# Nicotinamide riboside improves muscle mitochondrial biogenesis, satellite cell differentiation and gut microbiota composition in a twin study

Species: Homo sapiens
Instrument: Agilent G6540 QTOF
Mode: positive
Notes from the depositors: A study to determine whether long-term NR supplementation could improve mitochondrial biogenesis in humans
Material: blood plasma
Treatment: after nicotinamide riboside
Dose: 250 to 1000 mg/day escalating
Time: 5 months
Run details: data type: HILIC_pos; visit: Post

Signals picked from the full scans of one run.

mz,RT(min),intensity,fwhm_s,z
396.357,11.98,5.2e2,10,-
327.197,11.98,4.6e2,6,-
383.401,11.98,4.3e2,6,-
172.957,11.98,3.9e2,9,-
437.367,11.98,3.8e2,7,-
200.164,11.99,8.4e2,6,-
153.101,11.99,5.4e2,21,-
142.123,12.00,5.5e2,13,-
280.238,12.00,4.8e2,10,-
210.158,12.00,4.4e2,7,-
394.314,12.00,4.0e2,7,-
257.225,12.01,8.4e2,6,-
262.251,12.01,5.7e2,7,-
116.070,12.01,4.4e2,5,-
225.129,12.01,4.3e2,2,-
421.350,12.01,4.1e2,7,-
234.096,12.02,6.6e2,6,-
133.077,12.02,6.1e2,34,-
125.070,12.02,5.5e2,17,-
256.175,12.02,5.5e2,11,-
228.232,12.02,5.3e2,4,-
288.254,12.02,5.1e2,9,-
396.329,12.02,4.8e2,8,-
227.211,12.02,4.5e2,18,-
323.289,12.02,4.0e2,6,-
228.157,12.03,6.4e2,6,-
440.355,12.03,4.8e2,8,-
708.512,12.03,4.7e2,3,-
272.257,12.03,4.4e2,12,-
306.278,12.03,4.3e2,7,-
200.200,12.03,4.2e2,15,-
145.985,12.04,1.6e3,17,-
240.196,12.04,5.0e2,4,-
283.281,12.04,4.2e2,23,-
325.200,12.05,5.9e2,4,-
260.160,12.05,5.4e2,8,-
679.516,12.05,4.7e2,7,-
629.502,12.06,4.8e2,37,-
208.169,12.06,4.1e2,16,-
268.226,12.06,3.9e2,4,-
100.112,12.06,3.9e2,6,-
528.415,12.07,4.1e2,5,-
566.569,12.08,5.7e2,9,-
484.401,12.08,4.8e2,7,-
135.054,12.08,4.3e2,7,-
364.307,12.09,6.7e2,20,-
268.141,12.09,5.3e2,6,-
150.076,12.09,5.2e2,9,-
147.055,12.09,4.7e2,6,-
136.050,12.10,9.2e2,9,-
341.132,12.10,5.7e2,13,-
251.185,12.10,5.5e2,19,-
255.206,12.10,5.4e2,15,-
280.238,12.10,4.6e2,6,-
115.086,12.10,4.4e2,9,-
213.144,12.11,9.4e2,18,-
462.320,12.11,6.9e2,18,-
251.156,12.11,6.8e2,13,-
372.271,12.11,6.0e2,11,-
224.128,12.11,5.6e2,9,-
128.107,12.11,5.4e2,9,-
294.252,12.11,5.2e2,8,-
199.183,12.11,4.9e2,7,-
126.110,12.12,6.0e2,5,-
184.142,12.12,4.7e2,20,-
422.354,12.12,4.4e2,4,-
133.103,12.12,4.2e2,4,-
279.163,12.13,6.2e2,8,-
394.162,12.13,5.4e2,12,-
392.288,12.13,4.1e2,9,-
305.265,12.13,4.0e2,5,-
225.121,12.14,4.1e2,8,-
528.437,12.15,6.1e2,5,-
208.133,12.15,5.4e2,29,-
235.132,12.15,5.3e2,15,-
676.678,12.15,4.1e2,14,-
289.294,12.16,8.5e2,8,-
396.357,12.16,6.3e2,14,-
352.318,12.16,6.1e2,9,-
209.162,12.16,5.7e2,10,-
453.345,12.16,5.1e2,7,-
225.193,12.16,4.0e2,16,-
470.387,12.16,3.7e2,14,-
272.258,12.17,5.4e2,9,-
408.331,12.17,5.1e2,31,-
393.321,12.17,4.5e2,21,-
243.207,12.18,7.2e2,7,-
89.069,12.18,4.9e2,10,-
344.232,12.18,4.0e2,20,-
312.156,12.19,7.9e2,12,-
251.182,12.19,5.2e2,12,-
111.056,12.19,5.2e2,11,-
258.211,12.19,5.1e2,5,-
211.142,12.19,5.1e2,17,-
558.447,12.19,4.1e2,6,-
169.098,12.19,4.0e2,5,-
585.476,12.20,7.1e2,15,-
484.405,12.20,5.5e2,10,-
211.169,12.20,4.5e2,10,-
356.317,12.20,4.2e2,13,-
